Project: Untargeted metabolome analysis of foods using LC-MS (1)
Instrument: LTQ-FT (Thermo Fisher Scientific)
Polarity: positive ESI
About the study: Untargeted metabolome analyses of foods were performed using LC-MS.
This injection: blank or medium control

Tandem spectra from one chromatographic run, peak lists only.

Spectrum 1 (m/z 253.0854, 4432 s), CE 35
106.968; 294 / 128.988; 852 / 130.092; 211 / 150.994; 9999 / 152.025; 1689 / 157.019; 104 / 166.916; 165 / 169.112; 147
182.214; 170 / 185.037; 1440 / 189.101; 157 / 192.023; 233 / 194.216; 170 / 195.162; 127 / 207.053; 147 / 217.230; 547
225.164; 1531 / 238.252; 3579 / 239.292; 727 / 251.173; 1296

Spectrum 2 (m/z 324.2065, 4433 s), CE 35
212.035; 328 / 240.157; 167 / 268.151; 9999

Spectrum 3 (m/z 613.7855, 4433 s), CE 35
221.025; 2442 / 283.015; 1296 / 351.971; 2123 / 454.903; 6371 / 483.052; 9999 / 509.786; 1999 / 511.089; 1922

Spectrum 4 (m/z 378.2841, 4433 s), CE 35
119.035; 2124 / 125.072; 1932 / 134.852; 1043 / 145.166; 2106 / 150.883; 1158 / 154.853; 1335 / 171.131; 846 / 207.046; 1068
215.182; 1043 / 217.117; 1070 / 251.163; 1202 / 289.040; 920 / 318.347; 693 / 319.100; 560 / 327.391; 779 / 328.910; 2976
330.985; 1659 / 333.314; 2741 / 343.357; 890 / 360.363; 9999 / 361.088; 6391 / 368.803; 2044

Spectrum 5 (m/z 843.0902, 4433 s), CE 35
830.690; 9999

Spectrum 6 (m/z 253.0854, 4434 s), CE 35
129.062; 1348 / 139.046; 311 / 150.964; 9999 / 152.033; 179 / 167.019; 110 / 169.070; 274 / 177.135; 329 / 177.968; 296
182.157; 427 / 183.087; 438 / 185.137; 294 / 186.223; 116 / 197.052; 1163 / 207.020; 263 / 210.008; 117 / 211.234; 290
217.197; 129 / 225.157; 959 / 235.037; 1481

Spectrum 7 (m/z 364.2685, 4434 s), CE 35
107.000; 619 / 112.947; 1606 / 118.879; 1881 / 121.050; 3349 / 124.906; 893 / 127.050; 3178 / 133.146; 1060 / 134.944; 1322
155.114; 2619 / 166.884; 947 / 185.153; 947 / 211.145; 834 / 310.146; 2077 / 314.343; 763 / 319.087; 779 / 322.115; 1719
323.359; 1390 / 327.687; 873 / 329.087; 1119 / 346.111; 9999 / 347.299; 2235 / 355.362; 2290

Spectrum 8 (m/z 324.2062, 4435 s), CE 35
212.083; 285 / 268.164; 9999

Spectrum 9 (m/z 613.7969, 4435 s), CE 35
305.403; 5766 / 556.593; 3537 / 575.214; 9999 / 596.479; 3139

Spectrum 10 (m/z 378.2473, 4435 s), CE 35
121.005; 815 / 139.085; 1076 / 141.140; 823 / 142.156; 2298 / 144.954; 2279 / 153.868; 1555 / 165.044; 1887 / 187.060; 1665
191.244; 1662 / 209.141; 1102 / 215.195; 1528 / 265.284; 1072 / 288.780; 1155 / 319.981; 1373 / 326.986; 1789 / 329.169; 1144
341.962; 848 / 342.882; 2978 / 347.146; 1597 / 360.257; 9999 / 361.058; 7885 / 361.758; 1234

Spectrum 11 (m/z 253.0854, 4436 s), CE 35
103.123; 355 / 107.089; 125 / 128.900; 960 / 141.007; 185 / 150.982; 9999 / 151.927; 156 / 154.949; 469 / 157.166; 152
169.112; 987 / 177.047; 544 / 178.999; 168 / 189.098; 268 / 195.103; 602 / 197.222; 558 / 210.082; 784 / 211.248; 170
217.119; 211 / 225.168; 2207 / 226.154; 208 / 238.055; 3767 / 239.082; 489 / 251.199; 168

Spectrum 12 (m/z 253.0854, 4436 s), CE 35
120.156; 55 / 129.116; 183 / 130.063; 111 / 131.086; 65 / 151.023; 1910 / 152.054; 482 / 153.063; 56 / 166.909; 264
176.044; 58 / 179.057; 189 / 185.105; 206 / 194.958; 74 / 198.150; 120 / 208.033; 150 / 225.163; 125 / 226.246; 168
227.027; 71 / 236.268; 131 / 238.009; 539 / 253.085; 9999

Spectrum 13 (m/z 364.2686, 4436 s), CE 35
120.908; 1333 / 127.147; 581 / 135.100; 1673 / 147.000; 940 / 149.189; 874 / 152.892; 2189 / 168.942; 1399 / 175.138; 1178
219.211; 991 / 237.280; 1103 / 241.226; 687 / 247.022; 585 / 261.197; 629 / 294.961; 2275 / 305.305; 751 / 311.171; 1284
322.108; 760 / 329.194; 2103 / 333.267; 1023 / 346.335; 9999 / 347.014; 3047 / 355.340; 1771

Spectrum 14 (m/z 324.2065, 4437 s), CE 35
268.220; 9999

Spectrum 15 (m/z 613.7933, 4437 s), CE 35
254.002; 1789 / 315.211; 644 / 317.246; 2939 / 339.419; 1149 / 400.930; 4699 / 410.881; 1385 / 436.468; 5039 / 443.217; 3008
451.723; 6103 / 455.332; 1056 / 520.069; 2253 / 557.315; 4260 / 567.445; 5058 / 577.405; 6620 / 579.152; 1257 / 595.886; 9999

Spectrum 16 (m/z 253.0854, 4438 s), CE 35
90.924; 57 / 126.988; 54 / 128.870; 151 / 129.953; 52 / 150.957; 1603 / 152.064; 715 / 169.219; 98 / 176.892; 61
179.115; 53 / 180.217; 271 / 182.900; 152 / 184.224; 118 / 186.094; 55 / 199.245; 121 / 217.273; 59 / 219.054; 121
226.176; 242 / 238.085; 121 / 239.071; 163 / 251.301; 54 / 253.084; 9999

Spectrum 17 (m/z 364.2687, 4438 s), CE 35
108.964; 1268 / 117.019; 926 / 141.099; 1677 / 147.008; 2229 / 149.151; 2337 / 153.187; 1106 / 175.184; 699 / 195.062; 790
217.165; 715 / 223.240; 1178 / 233.010; 979 / 235.123; 915 / 237.119; 1721 / 253.052; 1440 / 277.269; 2033 / 299.157; 862
299.917; 818 / 301.377; 880 / 328.042; 2929 / 328.921; 989 / 346.152; 9999 / 347.037; 2386

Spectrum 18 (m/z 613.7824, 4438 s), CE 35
299.214; 2012 / 356.101; 6127 / 375.178; 1944 / 413.060; 6699 / 432.492; 3894 / 488.994; 5629 / 509.330; 4938 / 534.044; 7602
541.193; 1374 / 543.127; 5092 / 553.961; 4528 / 566.989; 1546 / 581.140; 7363 / 582.707; 3835 / 589.850; 9999 / 596.638; 4953

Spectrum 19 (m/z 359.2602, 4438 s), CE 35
120.992; 1147 / 162.085; 1117 / 164.858; 938 / 168.981; 620 / 173.084; 1031 / 198.975; 542 / 207.059; 2313 / 221.117; 560
221.900; 664 / 223.125; 2695 / 225.162; 1455 / 232.222; 1814 / 248.003; 1567 / 249.068; 1119 / 253.149; 1438 / 293.111; 589
295.314; 514 / 325.010; 3713 / 325.942; 1135 / 342.308; 9999 / 343.104; 3481 / 348.663; 812

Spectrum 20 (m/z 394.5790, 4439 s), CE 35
211.140; 1036 / 231.087; 141 / 263.764; 969 / 267.174; 125 / 269.872; 205 / 319.233; 220 / 339.322; 382 / 346.128; 1210
351.429; 1127 / 376.728; 1752 / 377.355; 9999

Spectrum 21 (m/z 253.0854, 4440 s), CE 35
123.138; 338 / 124.921; 1050 / 130.023; 424 / 141.094; 370 / 151.044; 9999 / 151.995; 3273 / 157.137; 349 / 169.132; 1064
170.182; 406 / 179.101; 368 / 179.986; 714 / 183.120; 816 / 193.958; 878 / 197.225; 948 / 209.898; 1573 / 226.175; 2061
227.127; 587 / 232.919; 540 / 235.196; 1096 / 236.175; 403 / 239.109; 1635 / 251.107; 869

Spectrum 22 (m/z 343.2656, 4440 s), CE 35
227.145; 161 / 229.046; 182 / 294.364; 112 / 325.377; 9999

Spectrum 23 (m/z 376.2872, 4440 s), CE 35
120.906; 947 / 163.071; 914 / 192.885; 1348 / 209.181; 1590 / 219.165; 1676 / 225.181; 1102 / 231.105; 1205 / 268.919; 903
277.317; 2590 / 279.107; 2558 / 289.704; 2248 / 305.116; 1105 / 309.202; 1357 / 313.301; 2038 / 327.212; 2510 / 341.332; 9999
344.873; 2614 / 356.873; 1841 / 358.172; 4934 / 359.191; 9320 / 366.702; 1667 / 367.350; 875

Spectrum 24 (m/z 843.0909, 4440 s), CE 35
546.771; 6401 / 736.734; 9999 / 785.411; 3386

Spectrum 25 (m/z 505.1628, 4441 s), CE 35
175.087; 7987 / 248.831; 1012 / 251.139; 2258 / 254.914; 4821 / 265.169; 5034 / 267.051; 2127 / 325.253; 1468 / 353.043; 3606
431.443; 9999 / 449.073; 3227 / 459.178; 1000 / 467.849; 1629 / 468.931; 2140 / 472.957; 3747 / 486.360; 6122 / 488.481; 2632
489.220; 2127 / 498.554; 1114

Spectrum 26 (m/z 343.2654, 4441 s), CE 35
243.189; 105 / 294.132; 158 / 307.174; 341 / 325.246; 9999

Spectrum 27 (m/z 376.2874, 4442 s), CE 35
112.942; 1023 / 116.977; 1232 / 150.114; 820 / 157.019; 1367 / 183.182; 1913 / 186.927; 1078 / 192.989; 856 / 195.150; 1001
197.072; 917 / 221.007; 904 / 223.174; 1096 / 241.200; 945 / 243.079; 2944 / 269.009; 906 / 291.234; 2214 / 312.874; 1162
327.175; 5048 / 340.073; 1922 / 341.266; 9999 / 348.701; 1932 / 358.346; 6835 / 359.262; 6010

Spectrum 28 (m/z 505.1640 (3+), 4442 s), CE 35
177.135; 1599 / 178.951; 3110 / 253.203; 6699 / 299.616; 2673 / 369.231; 1817 / 373.117; 1985 / 387.051; 2661 / 400.592; 6645
427.087; 1219 / 428.967; 1443 / 431.962; 6762 / 439.458; 4765 / 447.370; 5527 / 456.719; 2114 / 458.202; 2110 / 459.582; 3925
469.248; 4743 / 474.365; 1037 / 486.508; 9999 / 487.487; 2693 / 492.454; 2079 / 692.987; 1815

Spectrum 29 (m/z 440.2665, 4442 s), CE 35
159.054; 1095 / 227.252; 2025 / 235.075; 1351 / 239.223; 4670 / 245.139; 1340 / 246.024; 1218 / 278.928; 974 / 295.128; 665
303.147; 4065 / 361.383; 3340 / 386.881; 1744 / 392.799; 2174 / 394.318; 1341 / 408.899; 482 / 422.181; 9999 / 423.297; 2580

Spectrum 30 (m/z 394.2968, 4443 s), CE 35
134.159; 622 / 153.020; 249 / 186.886; 1191 / 227.219; 439 / 255.218; 1345 / 255.899; 439 / 269.284; 344 / 280.784; 749
342.806; 997 / 344.090; 471 / 349.061; 942 / 351.059; 2020 / 364.231; 2239 / 366.372; 1794 / 373.361; 1573 / 375.134; 1377
376.367; 3696 / 377.396; 9999 / 385.925; 873

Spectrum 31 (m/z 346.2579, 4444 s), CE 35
122.843; 942 / 141.077; 1178 / 155.003; 1783 / 177.199; 1128 / 179.178; 952 / 181.004; 1111 / 183.027; 1078 / 191.067; 990
194.966; 928 / 199.204; 1176 / 204.945; 964 / 223.038; 1443 / 235.194; 2413 / 251.180; 1816 / 275.138; 7045 / 283.271; 1948
293.213; 4572 / 297.148; 3166 / 310.337; 3471 / 311.180; 1039 / 328.230; 9999 / 329.191; 1280

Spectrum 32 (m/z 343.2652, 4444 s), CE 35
247.003; 119 / 294.276; 112 / 307.181; 363 / 325.324; 9999

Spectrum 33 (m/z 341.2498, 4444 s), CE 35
96.980; 152 / 109.026; 118 / 121.066; 237 / 135.066; 207 / 137.064; 112 / 143.002; 286 / 148.917; 292 / 175.008; 370
203.068; 120 / 217.123; 230 / 227.169; 111 / 295.165; 365 / 297.366; 342 / 299.195; 221 / 323.287; 9999 / 323.960; 121
341.248; 166

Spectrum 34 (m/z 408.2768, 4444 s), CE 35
119.152; 1361 / 214.967; 695 / 227.068; 1506 / 265.101; 4428 / 308.239; 1121 / 313.124; 462 / 323.299; 1242 / 343.068; 463
355.260; 7094 / 359.223; 1345 / 362.122; 837 / 367.040; 3069 / 373.211; 2500 / 374.362; 831 / 377.192; 1262 / 384.719; 4379
390.212; 9999 / 391.176; 7133 / 399.239; 417

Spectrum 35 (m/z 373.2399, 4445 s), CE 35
121.115; 1048 / 140.931; 895 / 174.836; 480 / 179.113; 760 / 180.982; 499 / 211.251; 325 / 279.188; 1932 / 281.021; 2367
282.203; 436 / 327.311; 799 / 335.120; 1512 / 337.372; 2685 / 355.189; 9999 / 356.295; 733 / 364.817; 323

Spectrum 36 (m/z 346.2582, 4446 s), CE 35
113.084; 914 / 160.969; 1442 / 169.051; 1438 / 175.183; 1251 / 189.235; 1507 / 195.176; 1218 / 197.225; 944 / 201.142; 1079
204.849; 911 / 221.057; 1214 / 226.902; 2157 / 233.290; 1301 / 239.066; 1147 / 240.111; 2248 / 241.108; 2201 / 249.018; 939
251.216; 2849 / 286.305; 1100 / 293.282; 9628 / 311.368; 1235 / 328.143; 9999 / 329.076; 1800

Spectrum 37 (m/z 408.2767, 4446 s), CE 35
169.073; 2389 / 187.201; 4294 / 216.055; 950 / 265.299; 6157 / 292.026; 950 / 330.696; 1832 / 336.935; 6606 / 355.138; 9999
359.317; 1476 / 362.312; 3955 / 381.258; 1324 / 391.360; 6786

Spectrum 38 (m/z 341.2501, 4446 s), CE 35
136.862; 113 / 148.948; 199 / 156.981; 113 / 159.039; 184 / 173.045; 101 / 183.001; 212 / 210.987; 681 / 215.204; 116
217.140; 267 / 231.067; 501 / 283.096; 237 / 284.715; 122 / 299.151; 138 / 301.769; 164 / 305.314; 122 / 323.373; 9999

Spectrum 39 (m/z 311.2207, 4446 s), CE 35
138.914; 149 / 152.829; 104 / 154.816; 105 / 165.112; 240 / 173.100; 103 / 177.010; 183 / 178.995; 136 / 181.170; 103
182.962; 189 / 197.078; 144 / 218.924; 152 / 226.953; 113 / 239.231; 134 / 251.052; 202 / 253.106; 392 / 257.307; 196
275.129; 1077 / 280.136; 119 / 283.250; 315 / 293.265; 9999

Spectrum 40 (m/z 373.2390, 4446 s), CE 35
133.033; 345 / 146.993; 569 / 215.018; 876 / 238.954; 369 / 242.219; 254 / 269.095; 562 / 279.109; 401 / 281.010; 1625
289.296; 1176 / 293.190; 282 / 314.926; 213 / 327.185; 425 / 342.888; 295 / 345.287; 353 / 355.295; 9999

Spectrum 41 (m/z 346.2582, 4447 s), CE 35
112.950; 2134 / 121.021; 1673 / 133.171; 1620 / 137.074; 1072 / 163.154; 1550 / 183.147; 1793 / 187.018; 4157 / 193.151; 4411
196.863; 1493 / 221.261; 3676 / 223.095; 1992 / 235.143; 1688 / 247.112; 4277 / 275.278; 3801 / 279.329; 656 / 286.347; 715
293.306; 9999 / 295.282; 1013 / 297.123; 3320 / 315.238; 1313 / 327.950; 5580 / 332.140; 2381

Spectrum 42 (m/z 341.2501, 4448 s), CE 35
135.132; 264 / 147.013; 126 / 149.151; 140 / 149.934; 120 / 157.038; 115 / 163.129; 110 / 183.019; 119 / 187.167; 188
217.067; 199 / 235.241; 187 / 245.217; 123 / 247.163; 311 / 257.214; 101 / 305.340; 265 / 323.316; 9999 / 324.125; 162

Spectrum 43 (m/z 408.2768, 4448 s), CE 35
164.905; 1577 / 168.970; 3344 / 183.199; 1205 / 247.216; 2802 / 265.117; 655 / 270.716; 1142 / 299.130; 1590 / 323.261; 2418
337.395; 1344 / 341.316; 2248 / 342.847; 489 / 355.149; 9999 / 356.116; 787 / 359.241; 1334 / 364.846; 1012 / 373.124; 1909
390.460; 8764 / 391.383; 3061

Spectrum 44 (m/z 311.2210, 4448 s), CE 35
133.058; 454 / 153.086; 149 / 166.841; 148 / 169.170; 429 / 197.170; 336 / 207.056; 235 / 210.966; 487 / 219.011; 154
220.874; 111 / 224.166; 203 / 253.003; 435 / 265.102; 135 / 269.280; 278 / 275.161; 1748 / 293.162; 9999 / 293.772; 137
306.983; 201

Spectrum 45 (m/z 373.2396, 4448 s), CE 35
147.026; 805 / 151.055; 529 / 152.984; 357 / 166.916; 548 / 173.084; 1792 / 181.057; 673 / 189.174; 294 / 198.040; 587
211.261; 559 / 214.996; 717 / 229.183; 769 / 232.024; 836 / 243.089; 377 / 255.070; 617 / 257.098; 495 / 273.233; 795
281.247; 1067 / 285.235; 248 / 342.158; 812 / 355.359; 9999 / 357.266; 386 / 364.438; 859

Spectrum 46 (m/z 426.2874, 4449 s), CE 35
175.177; 3769 / 192.770; 1451 / 221.240; 2180 / 225.263; 6220 / 283.243; 2424 / 285.321; 839 / 291.192; 6801 / 317.726; 1328
359.091; 6303 / 376.152; 1260 / 380.324; 962 / 382.263; 1210 / 397.241; 9999 / 397.958; 2300 / 407.921; 8398 / 409.070; 7782
410.331; 3654

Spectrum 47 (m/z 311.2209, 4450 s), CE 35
123.004; 175 / 124.913; 118 / 128.885; 173 / 156.981; 549 / 181.104; 145 / 225.228; 1059 / 227.014; 288 / 229.213; 602
253.087; 1660 / 255.236; 378 / 257.206; 130 / 275.094; 820 / 275.767; 197 / 283.137; 131 / 293.257; 9999 / 294.162; 1027

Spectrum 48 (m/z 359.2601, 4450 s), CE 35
123.093; 211 / 139.177; 140 / 169.015; 234 / 211.204; 185 / 225.105; 298 / 251.236; 1892 / 261.245; 340 / 265.126; 1295
266.772; 251 / 275.849; 229 / 282.087; 116 / 292.281; 345 / 307.383; 120 / 310.303; 155 / 313.347; 377 / 313.988; 150
316.043; 372 / 341.325; 9999

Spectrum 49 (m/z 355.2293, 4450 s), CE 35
97.011; 166 / 146.055; 157 / 156.816; 227 / 158.802; 120 / 163.185; 148 / 189.110; 144 / 225.226; 187 / 243.197; 269
259.317; 168 / 293.364; 267 / 297.235; 189 / 327.166; 178 / 331.709; 269 / 337.248; 9999 / 338.369; 309 / 346.346; 485

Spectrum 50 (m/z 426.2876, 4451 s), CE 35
140.921; 2413 / 152.877; 2253 / 245.254; 1947 / 248.929; 1686 / 251.044; 1859 / 263.045; 1651 / 285.254; 3300 / 294.192; 2159
296.991; 2373 / 298.341; 2202 / 325.952; 1327 / 328.047; 3222 / 335.290; 3547 / 339.771; 1274 / 377.096; 2018 / 378.108; 2453
381.452; 1636 / 385.005; 2541 / 385.942; 2676 / 386.800; 2514 / 391.260; 3327 / 408.353; 9999

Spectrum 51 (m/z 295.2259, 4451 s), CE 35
121.148; 200 / 125.077; 191 / 138.920; 351 / 156.973; 318 / 173.005; 201 / 182.868; 473 / 191.141; 203 / 197.025; 479
214.879; 205 / 217.182; 232 / 219.231; 329 / 223.129; 297 / 227.148; 401 / 233.244; 239 / 237.247; 445 / 239.187; 1065
243.154; 423 / 253.239; 245 / 255.119; 282 / 261.306; 1025 / 279.243; 9999 / 288.333; 243

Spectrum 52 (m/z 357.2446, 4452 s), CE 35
118.976; 362 / 120.962; 202 / 185.091; 152 / 186.839; 227 / 251.258; 1268 / 255.226; 570 / 264.707; 197 / 270.997; 361
299.058; 177 / 323.017; 474 / 329.159; 123 / 341.287; 9999

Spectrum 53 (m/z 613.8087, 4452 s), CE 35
221.179; 2492 / 279.204; 2309 / 287.206; 2351 / 336.304; 920 / 362.182; 856 / 374.395; 4602 / 454.416; 1965 / 461.723; 1516
467.178; 2920 / 470.061; 1384 / 471.374; 589 / 497.477; 2688 / 511.266; 4904 / 519.748; 4223 / 527.309; 1185 / 554.343; 922
567.864; 4316 / 576.111; 1649 / 578.280; 788 / 595.281; 9999 / 595.995; 2622 / 611.057; 788

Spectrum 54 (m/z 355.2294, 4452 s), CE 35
117.000; 110 / 132.940; 289 / 154.019; 111 / 169.144; 120 / 171.041; 157 / 184.945; 196 / 195.043; 138 / 201.176; 121
210.228; 106 / 225.152; 433 / 227.136; 108 / 231.149; 142 / 243.185; 263 / 261.145; 512 / 267.203; 209 / 283.208; 115
301.077; 157 / 311.819; 158 / 313.747; 2395 / 314.674; 146 / 327.373; 181 / 337.282; 9999

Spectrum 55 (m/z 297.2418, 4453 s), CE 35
95.124; 376 / 108.970; 307 / 123.096; 136 / 134.925; 241 / 137.096; 224 / 147.070; 207 / 155.175; 239 / 157.007; 163
168.985; 137 / 170.929; 281 / 195.161; 190 / 197.055; 178 / 208.820; 114 / 211.186; 192 / 221.032; 263 / 223.229; 517
237.086; 316 / 239.092; 843 / 243.047; 233 / 251.007; 577 / 279.238; 9999

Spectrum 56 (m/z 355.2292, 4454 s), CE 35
143.169; 134 / 156.993; 126 / 163.065; 242 / 201.039; 189 / 203.050; 180 / 225.021; 537 / 227.266; 191 / 231.039; 142
249.197; 175 / 263.117; 423 / 267.269; 166 / 272.229; 235 / 275.310; 198 / 281.303; 282 / 297.360; 909 / 313.774; 2112
319.258; 391 / 327.322; 340 / 337.316; 9999

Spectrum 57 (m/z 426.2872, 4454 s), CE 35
176.903; 1138 / 192.978; 1355 / 237.232; 2612 / 268.185; 1189 / 280.244; 702 / 281.293; 1767 / 293.087; 1715 / 300.371; 702
314.290; 835 / 352.995; 1373 / 366.261; 1877 / 380.224; 2954 / 381.909; 1220 / 389.651; 1817 / 390.803; 2358 / 407.189; 752
408.304; 9999 / 409.674; 959

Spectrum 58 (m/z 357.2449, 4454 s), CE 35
121.109; 506 / 134.958; 431 / 142.934; 184 / 159.014; 138 / 171.121; 310 / 187.188; 123 / 193.076; 240 / 205.131; 151
237.040; 156 / 242.940; 128 / 251.210; 735 / 253.317; 387 / 265.296; 774 / 273.295; 306 / 285.184; 272 / 297.224; 440
313.059; 840 / 316.972; 335 / 323.338; 1119 / 327.822; 138 / 341.216; 9999 / 342.024; 130

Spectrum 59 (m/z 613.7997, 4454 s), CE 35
344.206; 898 / 443.344; 6313 / 455.537; 9999 / 496.989; 1238 / 596.402; 2580

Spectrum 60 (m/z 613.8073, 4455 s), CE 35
249.134; 3308 / 383.114; 4860 / 485.716; 1499 / 523.112; 1184 / 581.615; 1288 / 595.376; 9999 / 596.322; 9975
